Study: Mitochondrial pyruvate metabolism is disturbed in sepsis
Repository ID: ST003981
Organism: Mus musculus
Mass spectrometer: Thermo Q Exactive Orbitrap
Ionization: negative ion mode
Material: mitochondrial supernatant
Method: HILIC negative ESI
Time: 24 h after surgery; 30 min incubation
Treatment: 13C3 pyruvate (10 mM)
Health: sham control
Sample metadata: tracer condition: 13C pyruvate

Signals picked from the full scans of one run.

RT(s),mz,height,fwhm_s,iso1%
1330,236.092,4.4e5,24,-
1330,529.422,3.4e5,23,-
1331,230.103,4.2e6,18,11
1331,199.097,8.9e5,31,-
1332,314.232,3.3e5,20,-
1333,301.256,7.5e6,24,7
1333,159.122,6.4e5,49,-
1333,199.117,3.1e5,53,-
1334,325.248,5.3e5,31,-
1335,269.121,5.5e5,28,-
1335,192.103,3.8e5,69,-
1336,231.171,5.5e5,24,-
1337,158.119,6.7e6,105,-
1337,196.061,4.7e6,15,-
1337,198.113,2.4e6,65,-
1337,286.238,2.3e6,32,18
1337,168.139,2.2e6,16,10
1337,154.124,8.5e5,24,-
1337,213.169,3.2e5,31,-
1338,125.061,2.0e6,52,8
1338,201.124,1.7e6,17,10
1338,227.176,1.5e6,31,-
1338,169.050,4.2e5,3,-
1338,224.129,5.0e6,51,13
1338,268.118,3.8e6,50,-
1338,185.082,3.2e6,51,10
1338,174.113,1.4e6,32,-
1338,273.181,7.0e5,29,-
1340,241.127,8.2e5,54,-
1340,401.337,3.7e5,35,-
1340,197.065,4.1e5,14,-
1342,226.108,1.8e6,56,-
1343,255.134,7.5e5,17,-
1343,169.050,4.0e5,8,-
1344,168.989,1.1e6,14,-
1344,143.091,3.1e5,29,-
1346,212.979,6.8e5,14,-
1346,240.123,5.3e6,65,-
1348,237.160,1.0e6,19,-
1349,169.050,3.2e5,4,-
1349,142.087,3.9e6,32,-
1349,213.124,3.2e6,16,-
1349,357.274,3.5e5,35,-
1350,319.141,4.5e5,18,-
1350,254.085,9.1e5,20,-
1350,283.165,5.9e5,20,-
1350,169.050,4.0e5,6,-
1351,385.305,3.4e5,29,-
1352,214.127,3.4e5,17,-
1353,283.117,1.1e6,18,18
1353,314.269,8.6e5,18,20
1353,155.108,4.5e5,38,-
1353,266.139,1.5e6,27,16
1353,246.134,6.9e5,27,-
1353,346.160,3.2e5,18,-
1354,274.201,1.5e6,38,-
1354,269.186,3.8e5,74,-
1356,209.166,8.6e6,23,-
1356,115.920,1.2e6,3,-
1356,87.045,8.0e5,3,-
1356,169.050,4.1e5,4,-
1357,147.030,7.5e5,128,-
1358,210.169,1.1e6,24,-
1358,182.082,7.5e5,55,-
1358,299.160,3.7e5,17,-
1358,281.222,3.5e5,109,-
1358,313.248,3.0e5,32,-
1358,255.171,4.8e5,37,-
1359,352.156,1.3e6,55,-
1361,270.243,6.5e6,29,17
1361,201.077,1.1e6,25,-
1361,238.071,3.7e5,14,-
1362,169.050,4.2e5,5,-
1362,257.122,3.1e5,24,-
1362,212.137,8.9e5,24,-
1362,209.129,7.2e5,20,-
1362,271.056,6.3e5,14,-
1363,260.149,7.6e6,16,-
1363,185.129,1.4e6,21,-
1365,229.163,2.1e6,32,-
1366,264.123,1.5e6,19,16
1366,261.153,9.4e5,16,-
1366,356.206,8.9e5,27,-
1366,169.050,3.9e5,6,-
1366,256.191,3.4e5,64,-
1366,149.061,3.8e5,19,-
1368,86.061,4.8e5,41,-
1368,178.087,1.1e6,25,-
1368,139.113,5.9e5,16,-
1369,278.115,1.8e6,18,14
1370,85.029,2.2e6,83,-
1370,230.175,1.5e6,25,16
1370,358.058,6.2e5,16,-
1370,184.106,3.8e5,14,-
1371,501.281,6.0e5,11,-
1372,183.102,3.2e6,15,-
1372,302.159,1.2e6,29,-
1372,343.258,8.0e5,18,-
1372,169.050,3.5e5,3,-
1373,127.076,5.0e6,25,-
1373,115.076,2.0e6,21,-
1373,330.154,8.0e5,20,-
1373,285.189,4.9e5,17,-
1373,254.103,1.2e6,38,15
1373,321.129,3.1e5,12,-
1374,299.196,3.9e5,32,-
1374,169.050,3.1e5,4,-
1375,357.237,3.3e5,36,-
1376,284.185,3.2e6,20,-
1376,113.061,2.7e6,25,-
1376,327.263,2.2e6,18,-
1376,259.137,1.7e6,20,-
1376,128.080,3.9e5,27,-
1376,194.155,3.1e5,62,-
1376,228.129,3.0e5,7,-
1376,271.137,6.6e5,25,-
1377,73.029,3.6e6,4,-
1377,438.197,4.3e5,13,-
1379,487.265,3.7e5,12,-
1379,471.271,8.1e5,13,30
1379,288.144,3.9e5,52,-
1380,294.131,1.1e6,13,-
1380,457.291,4.2e5,18,-
1380,328.267,4.2e5,17,-
1380,293.222,4.1e5,38,-
1380,455.275,1.7e6,14,23
1380,422.202,1.5e6,14,15
1380,310.237,3.8e5,17,-
1380,401.228,3.5e5,11,-
1381,73.029,6.6e6,9,3
1381,169.087,2.7e6,16,11
1381,156.139,2.0e6,17,-
1381,285.181,1.7e6,31,-
1381,308.116,3.7e5,11,-
1381,102.932,3.5e5,125,-
1381,353.242,3.3e5,14,-
1381,425.264,1.7e6,11,25
1382,441.296,1.2e6,12,-
1382,328.048,8.4e5,14,-
1382,125.097,7.9e5,25,-
1382,441.260,7.0e5,12,-
1382,167.071,3.1e5,50,-
1383,188.093,2.1e6,37,-
1383,498.318,6.0e5,11,-
1383,312.144,4.5e5,114,-
1383,214.133,4.2e5,14,-
1383,527.333,3.9e5,21,-
1384,237.124,6.4e5,14,-
1384,212.123,4.1e5,7,-
1384,171.122,3.6e5,46,-
1384,201.132,3.4e5,22,-
1384,509.323,3.2e5,26,-
1385,226.137,2.0e6,11,-
1385,499.302,4.1e5,21,-
1385,133.924,3.8e5,216,-
1385,512.333,5.6e5,12,-
1385,212.123,4.1e5,15,-
1386,439.280,4.4e6,11,27
1386,469.291,2.2e6,13,31
1386,220.134,9.0e5,21,-
1386,485.286,4.1e5,22,-
1386,483.307,3.6e5,19,-
1386,310.125,3.2e5,21,-
1387,226.150,2.0e6,6,-
1387,461.262,6.0e5,11,-
1387,497.322,4.8e5,16,-
1387,309.150,3.3e5,13,-
1387,415.243,6.4e5,11,-
1387,386.253,3.7e5,24,-
1387,299.185,3.7e5,15,-
1387,336.147,3.5e5,16,-
1387,117.925,3.1e5,519,-
1388,453.296,9.3e6,13,25
1388,73.029,4.8e6,10,-
1388,226.140,2.4e6,13,-
1388,511.339,7.0e5,20,-
1388,467.276,6.1e5,16,-
1388,226.136,5.6e5,22,-
1388,262.120,5.3e5,18,-
1388,439.317,3.7e5,16,-
1388,385.269,3.6e5,24,-
1388,523.338,3.6e5,15,-
1388,455.311,2.0e6,15,31
1388,322.131,1.6e6,15,-
1388,209.105,1.1e6,29,-
1388,437.222,6.3e5,7,-
1388,280.154,4.6e5,3,-
1388,465.296,3.9e5,13,-
1389,308.146,2.0e6,17,-
1389,475.278,9.2e5,13,29
1389,326.068,4.0e5,11,-
1389,483.270,3.0e5,18,-
1389,481.291,1.3e6,14,29
1389,248.165,4.5e5,29,-
1389,471.307,4.4e5,15,-
1390,227.142,1.6e6,15,-
1390,525.318,3.5e5,30,-
1391,555.329,3.6e5,15,-
1391,436.218,3.4e6,18,-
1391,226.151,2.3e6,6,-
